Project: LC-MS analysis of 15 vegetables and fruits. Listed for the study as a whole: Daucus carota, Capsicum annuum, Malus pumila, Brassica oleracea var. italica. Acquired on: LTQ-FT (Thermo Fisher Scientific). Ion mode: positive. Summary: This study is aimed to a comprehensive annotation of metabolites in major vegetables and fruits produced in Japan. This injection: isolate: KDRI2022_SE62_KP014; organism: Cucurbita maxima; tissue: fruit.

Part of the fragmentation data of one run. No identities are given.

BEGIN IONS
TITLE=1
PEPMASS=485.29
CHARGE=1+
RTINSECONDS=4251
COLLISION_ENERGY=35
467.24 100
449.63 28
409.53 26
427.44 24
448.99 24
251.22 24
411.27 23
287.21 22
383.21 22
476.84 21
365.44 16
284.26 16
369.08 16
385.41 15
453.22 14
281.88 13
313.16 13
233.07 13
421.38 13
425.45 12
166.01 11
393.41 10
279.20 10
359.25 9
297.19 9
379.13 9
323.93 8
468.04 8
END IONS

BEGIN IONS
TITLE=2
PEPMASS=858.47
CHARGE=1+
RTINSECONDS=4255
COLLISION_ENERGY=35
840.32 100
815.76 41
827.21 33
678.04 32
823.44 30
697.62 28
738.94 25
634.16 21
839.21 19
499.46 18
512.42 14
324.82 14
794.51 13
245.14 9
END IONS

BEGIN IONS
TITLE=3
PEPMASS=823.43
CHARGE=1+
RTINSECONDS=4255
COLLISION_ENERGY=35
481.34 100
445.26 47
337.30 40
463.21 30
421.32 28
427.28 25
551.17 21
395.21 15
731.45 12
353.25 11
498.94 10
325.22 10
371.31 9
703.28 9
365.48 9
307.07 9
333.33 8
403.51 8
327.19 8
704.22 8
756.67 8
805.22 7
487.02 7
417.59 7
339.52 6
317.45 6
279.00 6
409.49 6
END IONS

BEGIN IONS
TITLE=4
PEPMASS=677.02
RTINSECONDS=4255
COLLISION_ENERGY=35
658.38 100
542.65 93
473.31 75
511.07 64
389.74 62
657.64 59
621.28 57
310.04 57
513.42 57
455.42 53
431.13 51
311.55 51
659.31 49
471.34 39
588.26 38
617.09 38
631.32 38
294.74 37
487.40 33
296.23 30
645.44 30
407.20 30
553.33 26
427.37 26
511.90 25
646.05 24
495.47 22
278.66 19
END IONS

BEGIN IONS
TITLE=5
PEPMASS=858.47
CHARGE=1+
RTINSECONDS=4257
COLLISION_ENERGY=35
823.34 100
661.41 78
355.30 72
611.86 63
840.43 52
831.78 43
485.32 42
819.81 39
498.76 30
379.57 29
839.62 25
245.32 25
285.14 23
621.45 21
252.90 20
527.85 15
517.20 12
END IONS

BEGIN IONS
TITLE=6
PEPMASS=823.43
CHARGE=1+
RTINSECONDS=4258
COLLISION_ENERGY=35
481.21 100
463.44 82
445.39 77
499.26 42
371.19 29
337.28 28
365.36 25
805.06 22
263.14 19
421.38 18
309.33 16
347.35 15
379.41 15
643.23 14
319.22 13
787.09 11
688.66 11
291.27 11
377.29 11
367.35 11
261.11 10
425.09 10
533.13 9
433.43 8
403.18 8
353.37 8
241.04 8
269.14 8
END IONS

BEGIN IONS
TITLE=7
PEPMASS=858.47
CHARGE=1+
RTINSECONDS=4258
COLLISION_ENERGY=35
500.38 100
302.34 53
829.12 49
797.37 47
539.14 43
347.45 42
683.70 42
441.26 40
830.51 40
712.42 33
821.20 31
646.44 29
823.92 26
823.08 21
786.00 19
355.84 15
END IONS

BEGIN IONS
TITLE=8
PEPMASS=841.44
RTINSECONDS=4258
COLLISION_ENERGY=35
822.83 100
605.33 63
663.72 57
646.46 52
779.45 40
805.13 38
809.28 30
424.14 28
678.47 26
563.31 26
691.79 26
601.01 21
811.37 16
804.45 11
411.22 10
END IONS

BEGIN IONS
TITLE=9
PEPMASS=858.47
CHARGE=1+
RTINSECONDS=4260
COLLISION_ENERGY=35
499.30 100
824.62 52
337.23 43
695.66 35
263.05 33
726.52 26
355.27 25
517.07 23
567.07 21
727.55 21
439.47 20
711.36 18
839.34 17
840.56 16
761.78 14
661.52 13
481.22 12
821.58 11
823.02 11
637.02 11
696.28 11
281.03 10
777.81 10
581.73 6
END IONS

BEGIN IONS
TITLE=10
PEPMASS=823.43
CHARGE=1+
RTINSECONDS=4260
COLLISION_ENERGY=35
481.31 100
463.21 58
337.30 55
445.36 54
395.18 23
499.25 21
805.08 21
353.23 19
795.25 19
307.44 18
421.28 17
407.37 12
433.49 10
244.89 9
355.03 9
403.31 9
745.44 8
291.16 7
349.22 7
504.89 6
371.41 6
389.49 6
427.24 6
319.17 6
363.39 6
273.24 6
259.20 6
301.28 5
END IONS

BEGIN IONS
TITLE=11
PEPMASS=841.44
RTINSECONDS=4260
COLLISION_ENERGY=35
617.82 100
810.75 96
697.44 61
823.31 57
672.91 48
660.40 35
678.24 28
431.15 28
446.48 25
768.58 23
720.37 21
783.76 20
269.49 20
523.28 15
END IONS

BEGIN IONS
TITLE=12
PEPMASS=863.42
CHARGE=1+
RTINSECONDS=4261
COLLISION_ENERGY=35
701.36 100
527.16 41
702.48 25
509.21 20
583.25 17
539.44 15
467.36 15
347.08 14
365.16 12
437.33 6
407.18 6
540.42 4
584.30 4
528.29 4
510.14 4
END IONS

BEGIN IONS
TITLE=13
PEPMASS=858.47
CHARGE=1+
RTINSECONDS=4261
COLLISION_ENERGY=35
813.18 100
679.18 93
813.98 91
500.28 77
356.47 73
351.20 61
530.96 52
840.39 41
727.31 41
824.32 37
325.30 37
490.20 30
457.27 28
532.70 28
661.97 20
822.89 17
END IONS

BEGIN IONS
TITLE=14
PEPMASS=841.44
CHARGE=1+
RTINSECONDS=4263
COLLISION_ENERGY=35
695.35 100
284.95 71
608.23 69
433.56 67
823.18 66
463.40 58
648.86 54
293.15 43
596.84 43
753.23 43
604.95 39
END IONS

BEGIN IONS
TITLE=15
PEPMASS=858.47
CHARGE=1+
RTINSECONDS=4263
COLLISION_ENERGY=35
824.27 100
795.77 56
840.89 46
380.40 37
744.66 30
503.02 29
379.08 28
672.97 26
251.24 23
356.32 17
284.22 16
661.36 16
425.29 14
727.46 13
355.25 12
337.26 11
703.77 10
253.31 9
497.50 7
711.54 5
END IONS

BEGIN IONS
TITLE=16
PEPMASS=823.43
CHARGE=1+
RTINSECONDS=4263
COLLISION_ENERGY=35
481.33 100
482.43 89
372.34 72
464.33 45
463.37 45
337.55 43
500.39 39
249.28 39
805.86 38
338.51 38
238.83 37
280.24 36
402.10 35
343.45 34
336.19 31
408.34 30
796.34 24
806.48 23
651.57 22
507.42 21
643.20 18
366.29 18
380.20 17
396.02 17
352.12 17
705.42 16
446.49 14
326.08 13
END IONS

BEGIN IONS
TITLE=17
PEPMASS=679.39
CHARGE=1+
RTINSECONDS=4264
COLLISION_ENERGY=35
661.15 100
611.49 83
621.12 80
361.37 73
435.40 52
373.36 49
324.23 48
245.37 45
513.26 42
309.35 39
606.21 38
299.23 36
285.32 32
255.13 32
337.15 30
586.99 27
415.41 26
351.25 25
385.32 24
419.44 21
422.34 18
563.17 18
336.52 17
413.38 17
481.00 15
365.40 15
516.90 14
638.48 13
END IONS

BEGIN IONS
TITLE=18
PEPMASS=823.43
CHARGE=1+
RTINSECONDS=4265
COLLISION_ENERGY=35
806.19 100
445.34 78
446.35 75
372.27 71
644.40 61
481.08 52
394.95 46
408.36 45
277.15 43
506.59 43
371.32 41
396.61 40
499.21 37
407.44 30
422.41 28
367.55 27
716.13 26
379.56 24
482.03 23
264.12 22
516.62 22
275.21 21
392.29 21
306.21 19
390.26 19
338.46 19
389.43 18
794.41 18
END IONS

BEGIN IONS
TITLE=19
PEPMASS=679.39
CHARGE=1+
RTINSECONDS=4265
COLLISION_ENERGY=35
661.19 100
595.10 84
461.39 74
621.10 73
627.09 61
637.57 58
407.17 54
591.06 53
381.23 52
533.69 51
499.41 49
664.50 48
505.53 48
295.26 45
605.06 43
564.44 41
309.05 40
633.71 36
329.33 36
493.01 33
245.28 33
589.44 30
487.33 29
399.36 29
518.25 26
662.02 26
559.51 25
401.21 23
END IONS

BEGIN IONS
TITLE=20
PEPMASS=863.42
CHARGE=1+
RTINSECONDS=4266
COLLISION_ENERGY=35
701.40 100
527.15 40
702.46 31
583.32 28
509.20 27
539.41 11
365.09 10
467.09 9
407.17 8
347.17 7
510.24 7
528.30 5
421.16 4
540.33 3
END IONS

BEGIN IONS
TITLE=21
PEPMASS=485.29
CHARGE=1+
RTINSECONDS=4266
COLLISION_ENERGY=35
467.98 100
423.86 64
451.19 57
444.81 57
388.92 48
457.69 41
428.34 40
409.03 39
231.03 38
166.95 35
469.66 30
366.48 27
377.30 27
322.31 27
410.18 26
392.69 25
476.77 25
337.12 24
468.99 24
356.18 24
386.05 22
369.76 20
199.13 20
380.76 19
289.75 15
462.59 15
267.16 14
312.03 14
END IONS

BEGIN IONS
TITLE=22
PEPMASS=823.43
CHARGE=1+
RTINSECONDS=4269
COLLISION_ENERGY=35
798.45 100
644.34 89
377.29 87
446.34 80
775.16 79
464.25 75
365.37 74
445.48 68
463.07 65
337.42 64
806.55 61
481.71 59
346.46 51
379.49 40
608.29 37
661.20 37
415.33 36
355.57 36
277.27 34
335.40 33
262.29 33
500.40 31
250.54 27
276.21 27
417.30 27
579.03 26
476.10 24
410.35 23
END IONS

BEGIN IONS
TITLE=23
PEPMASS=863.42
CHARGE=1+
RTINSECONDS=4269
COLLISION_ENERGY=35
701.40 100
527.26 44
702.37 27
583.31 25
509.18 20
539.40 17
437.15 13
467.19 11
365.20 11
406.84 6
584.41 6
421.10 6
528.01 5
451.05 5
305.07 5
347.06 4
845.18 4
827.67 3
END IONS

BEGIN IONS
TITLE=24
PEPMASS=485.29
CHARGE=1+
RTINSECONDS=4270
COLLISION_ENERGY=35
468.18 100
444.53 62
419.69 55
297.14 38
427.29 36
450.25 33
423.01 31
440.27 30
399.46 28
226.15 28
167.99 23
405.15 23
365.05 20
240.90 20
209.26 16
442.53 13
324.46 12
339.27 11
429.57 9
175.19 9
454.22 9
445.38 9
351.41 8
413.61 8
468.92 7
192.84 6
419.07 6
290.14 4
END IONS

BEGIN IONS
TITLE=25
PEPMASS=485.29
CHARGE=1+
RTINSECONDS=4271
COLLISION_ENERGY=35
467.09 100
290.23 87
449.34 62
352.09 34
406.28 33
415.01 26
281.37 23
177.13 22
181.15 21
275.68 20
411.37 16
426.57 16
295.38 13
427.32 13
443.92 12
476.57 12
197.07 12
468.43 12
466.04 10
296.90 10
209.27 9
324.33 8
180.21 8
430.04 8
206.77 8
324.96 8
475.82 7
385.16 7
END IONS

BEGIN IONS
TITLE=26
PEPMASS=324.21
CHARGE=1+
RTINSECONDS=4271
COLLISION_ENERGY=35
268.13 100
END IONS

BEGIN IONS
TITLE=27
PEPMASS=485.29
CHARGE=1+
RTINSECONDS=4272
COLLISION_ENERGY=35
444.94 100
323.00 100
197.97 92
343.45 83
469.30 75
335.90 68
423.59 66
440.24 65
468.49 60
477.11 58
422.16 57
436.77 57
218.20 57
450.33 54
290.30 52
471.06 45
441.31 43
215.30 42
190.25 41
432.78 37
333.64 36
314.05 36
398.29 31
277.42 31
471.73 30
200.05 27
456.35 26
198.99 24
END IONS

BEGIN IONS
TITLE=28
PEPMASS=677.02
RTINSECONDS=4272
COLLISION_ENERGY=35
658.95 100
615.18 30
548.28 24
383.12 22
618.36 20
633.41 20
470.47 20
299.08 17
579.67 16
452.19 15
641.11 15
631.76 15
303.34 15
281.78 14
367.13 13
485.96 11
213.10 11
490.50 11
639.06 11
401.23 10
441.56 10
630.28 9
611.64 9
640.45 9
645.41 8
591.14 8
602.46 8
546.23 8
END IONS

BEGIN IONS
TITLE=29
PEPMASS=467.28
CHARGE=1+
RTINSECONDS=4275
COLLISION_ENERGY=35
449.22 100
407.05 21
409.11 21
411.66 14
295.62 11
397.04 10
349.35 10
287.32 9
422.27 9
333.32 9
452.38 9
337.28 8
313.48 8
207.09 7
351.34 6
192.79 6
239.10 6
281.12 5
426.32 5
194.33 5
203.91 5
400.49 5
293.05 4
269.21 4
393.48 4
366.11 4
439.41 4
283.51 3
END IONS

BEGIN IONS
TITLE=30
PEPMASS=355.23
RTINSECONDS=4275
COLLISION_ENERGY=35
337.26 100
313.84 21
331.52 4
313.23 4
267.01 3
END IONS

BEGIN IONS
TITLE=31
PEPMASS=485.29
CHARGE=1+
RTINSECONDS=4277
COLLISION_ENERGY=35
467.22 100
476.44 50
290.26 44
369.18 27
317.35 24
337.42 24
449.36 20
411.26 20
455.39 20
425.15 19
439.88 17
359.25 17
457.16 15
454.57 13
191.86 12
441.17 12
375.28 11
409.41 11
448.25 10
485.45 10
468.03 10
436.40 9
452.97 9
180.89 9
407.28 9
444.25 9
265.15 8
256.98 8
END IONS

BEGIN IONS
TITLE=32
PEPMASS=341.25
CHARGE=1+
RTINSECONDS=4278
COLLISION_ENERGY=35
325.27 100
307.17 5
END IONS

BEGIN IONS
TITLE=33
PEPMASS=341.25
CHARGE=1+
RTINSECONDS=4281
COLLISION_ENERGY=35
325.19 100
307.22 5
END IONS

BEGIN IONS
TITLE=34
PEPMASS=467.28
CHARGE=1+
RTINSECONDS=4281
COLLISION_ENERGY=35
449.15 100
409.37 46
457.67 33
281.19 29
407.47 25
393.14 24
279.03 24
420.24 22
379.32 22
333.23 22
348.47 21
405.64 20
258.19 16
317.16 16
204.15 16
421.21 15
293.40 13
299.06 12
369.16 10
192.88 10
419.32 10
334.03 9
351.22 9
194.81 8
390.89 8
211.12 8
307.12 8
426.17 7
END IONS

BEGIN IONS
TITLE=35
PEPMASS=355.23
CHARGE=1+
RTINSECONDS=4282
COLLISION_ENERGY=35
337.16 100
313.89 36
319.19 6
331.53 5
267.00 4
297.21 4
END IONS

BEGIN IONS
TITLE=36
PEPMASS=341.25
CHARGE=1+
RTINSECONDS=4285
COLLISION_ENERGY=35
325.20 100
307.26 4
END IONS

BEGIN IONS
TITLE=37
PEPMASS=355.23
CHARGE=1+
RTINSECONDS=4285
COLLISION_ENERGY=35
337.19 100
313.72 27
319.14 7
331.71 4
END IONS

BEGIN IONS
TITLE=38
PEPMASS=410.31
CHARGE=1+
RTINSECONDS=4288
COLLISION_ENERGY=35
290.28 100
291.26 18
392.31 8
END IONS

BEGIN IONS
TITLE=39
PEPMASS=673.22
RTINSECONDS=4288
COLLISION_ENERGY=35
505.05 100
581.23 83
641.03 80
637.13 79
638.43 70
255.24 68
415.42 66
395.35 65
635.25 64
625.31 53
485.40 50
626.81 48
483.33 48
570.43 45
283.88 42
596.48 34
527.67 32
289.16 32
280.95 32
469.50 32
343.18 31
436.07 30
365.30 29
644.13 25
654.42 24
450.77 24
614.74 23
321.33 22
END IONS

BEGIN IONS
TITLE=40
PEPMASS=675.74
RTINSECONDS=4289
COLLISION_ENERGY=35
629.25 100
658.21 72
244.96 64
657.30 59
383.61 54
655.36 44
643.03 40
524.41 31
469.25 25
568.10 25
368.29 25
513.04 24
281.60 23
571.62 22
312.57 21
641.33 18
531.02 18
473.23 18
577.44 17
489.38 14
656.03 13
222.45 12
455.64 11
601.46 10
543.16 9
330.97 8
END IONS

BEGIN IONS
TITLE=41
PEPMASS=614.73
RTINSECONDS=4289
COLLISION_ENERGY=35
596.30 100
597.39 95
510.12 91
578.12 80
469.99 72
358.66 58
475.12 54
421.44 51
543.19 50
281.47 49
571.11 47
561.19 45
391.03 43
305.50 42
522.47 40
551.30 36
493.87 36
409.86 34
250.03 33
236.39 31
349.30 31
572.88 29
337.37 24
477.22 24
511.08 21
241.05 19
524.01 19
380.95 14
END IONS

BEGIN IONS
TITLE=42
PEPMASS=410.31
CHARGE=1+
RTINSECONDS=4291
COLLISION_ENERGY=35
290.27 100
291.35 14
392.28 6
END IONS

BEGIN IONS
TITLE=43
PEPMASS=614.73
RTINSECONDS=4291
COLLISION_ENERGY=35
595.96 100
596.71 43
554.40 41
396.37 39
429.32 34
331.25 32
597.59 30
443.30 29
308.23 26
378.84 25
335.48 22
464.87 22
553.49 21
319.41 20
237.44 19
366.14 19
565.28 18
246.81 18
357.03 18
292.08 17
582.73 17
289.13 17
455.11 16
493.57 14
369.37 14
197.05 14
382.32 12
529.37 11
END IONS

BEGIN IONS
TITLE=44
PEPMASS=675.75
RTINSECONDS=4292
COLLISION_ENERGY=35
657.27 100
639.02 75
485.50 60
496.25 54
601.27 31
513.29 26
541.29 24
658.14 23
628.46 23
266.89 22
359.05 22
387.37 21
602.97 20
617.52 15
646.22 15
532.22 14
469.37 13
251.29 13
499.36 12
615.15 11
595.70 10
412.71 10
471.23 8
594.40 8
559.66 8
542.29 7
339.06 6
END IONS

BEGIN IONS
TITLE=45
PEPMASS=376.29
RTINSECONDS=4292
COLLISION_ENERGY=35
359.28 100
358.14 63
341.34 57
327.10 22
348.49 18
340.35 16
291.31 15
313.13 14
198.87 13
126.99 12
222.08 10
280.95 10
150.95 10
345.16 9
317.28 8
122.95 8
376.12 8
234.73 7
332.26 7
273.16 7
229.40 7
249.18 7
337.23 6
318.74 6
224.91 6
250.17 6
319.38 6
294.98 6
END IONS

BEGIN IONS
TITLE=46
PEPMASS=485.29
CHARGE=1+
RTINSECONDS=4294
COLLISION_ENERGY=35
468.25 100
440.10 59
396.49 45
181.84 44
469.26 41
445.50 40
387.19 40
365.10 33
437.24 32
306.17 28
239.16 28
312.28 25
304.60 25
258.01 24
455.04 22
441.27 16
285.06 15
275.26 15
419.02 13
343.19 12
207.14 12
444.60 11
391.06 11
395.53 11
251.16 10
423.06 10
211.92 9
451.42 9
END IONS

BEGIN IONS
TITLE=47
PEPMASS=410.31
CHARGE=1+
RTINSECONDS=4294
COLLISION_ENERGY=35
290.28 100
291.33 17
392.30 7
END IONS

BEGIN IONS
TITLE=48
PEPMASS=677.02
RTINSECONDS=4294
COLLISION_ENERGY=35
658.39 100
556.21 45
626.57 35
604.45 31
339.15 24
587.56 24
563.11 23
479.20 23
527.61 19
496.09 19
659.13 14
297.39 13
381.79 13
659.82 12
496.75 12
612.02 12
467.46 12
623.47 11
571.38 11
581.39 11
209.29 10
239.01 9
466.20 8
666.69 7
526.40 7
255.31 7
330.13 6
361.21 6
END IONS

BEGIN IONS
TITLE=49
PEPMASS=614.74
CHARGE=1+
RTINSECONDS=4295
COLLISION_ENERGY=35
597.35 100
596.24 82
387.02 33
555.23 30
579.44 27
501.72 23
554.27 22
311.06 19
383.09 16
209.19 16
532.99 16
294.30 15
472.12 14
505.38 14
587.00 13
526.21 13
568.04 13
587.63 12
326.30 12
396.06 12
552.74 11
394.33 10
371.20 10
253.30 9
309.17 9
551.19 8
349.45 8
391.14 7
END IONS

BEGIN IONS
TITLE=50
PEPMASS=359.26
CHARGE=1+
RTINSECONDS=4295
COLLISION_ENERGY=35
341.23 100
251.19 9
323.18 8
265.16 5
277.64 5
229.02 5
313.13 4
315.29 4
197.10 4
201.28 3
246.94 3
END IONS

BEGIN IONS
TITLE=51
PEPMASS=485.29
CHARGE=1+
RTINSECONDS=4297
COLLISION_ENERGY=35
444.72 100
468.31 47
396.03 37
450.40 35
435.08 31
326.68 30
314.21 29
405.30 29
214.97 25
424.99 21
266.13 20
233.15 20
362.68 17
469.34 17
455.04 16
341.21 13
295.83 11
440.73 10
381.01 10
444.12 10
303.27 9
315.15 9
147.04 9
169.35 9
400.41 8
443.07 8
427.11 7
290.52 7
END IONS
